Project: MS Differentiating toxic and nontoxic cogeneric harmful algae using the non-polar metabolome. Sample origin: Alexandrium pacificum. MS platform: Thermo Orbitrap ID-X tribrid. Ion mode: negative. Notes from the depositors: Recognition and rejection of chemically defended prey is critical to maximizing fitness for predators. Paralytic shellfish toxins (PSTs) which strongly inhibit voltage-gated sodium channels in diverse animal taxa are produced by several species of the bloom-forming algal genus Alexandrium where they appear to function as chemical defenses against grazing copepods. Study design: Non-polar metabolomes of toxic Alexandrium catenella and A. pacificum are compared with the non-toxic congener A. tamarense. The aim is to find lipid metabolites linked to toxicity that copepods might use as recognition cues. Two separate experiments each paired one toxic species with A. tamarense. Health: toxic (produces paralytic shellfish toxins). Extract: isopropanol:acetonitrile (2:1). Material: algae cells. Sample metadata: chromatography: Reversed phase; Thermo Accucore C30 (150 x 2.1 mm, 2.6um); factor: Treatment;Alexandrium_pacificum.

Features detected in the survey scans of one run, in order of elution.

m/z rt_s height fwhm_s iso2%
351.008 592 1.0e5 6 -
308.998 593 1.4e5 74 -
451.039 594 1.0e5 48 -
455.014 594 1.5e5 75 -
519.027 594 1.3e5 151 -
465.018 594 1.2e5 35 -
419.032 595 1.3e5 46 -
440.998 595 1.1e5 28 -
204.989 595 1.3e5 102 -
218.989 595 1.1e5 121 -
273.017 595 1.0e5 42 -
351.008 595 9.8e4 4 -
276.992 596 1.1e5 51 -
355.019 602 1.8e5 52 -
373.010 603 2.0e5 77 -
601.029 604 1.2e5 149 -
341.004 604 1.7e5 73 -
437.023 604 1.7e5 55 -
323.013 604 1.6e5 58 -
250.995 604 1.2e5 65 -
259.002 606 1.5e5 62 -
332.998 606 1.1e5 162 -
487.020 607 1.7e5 158 -
473.005 607 1.2e5 51 -
615.008 607 1.0e5 23 -
587.013 608 1.1e5 37 -
569.022 608 1.1e5 124 -
268.986 609 1.1e5 57 -
405.017 610 1.6e5 192 -
483.009 610 1.0e5 177 -
358.994 611 1.5e5 49 -
537.018 611 1.3e5 172 -
593.082 613 1.8e5 41 -
505.011 622 1.2e5 85 -
320.998 622 9.9e4 32 -
387.026 632 1.4e5 172 -
631.040 649 9.8e4 84 -
238.932 663 1.1e5 56 -
580.865 664 1.1e5 58 -
646.856 672 3.4e5 82 -
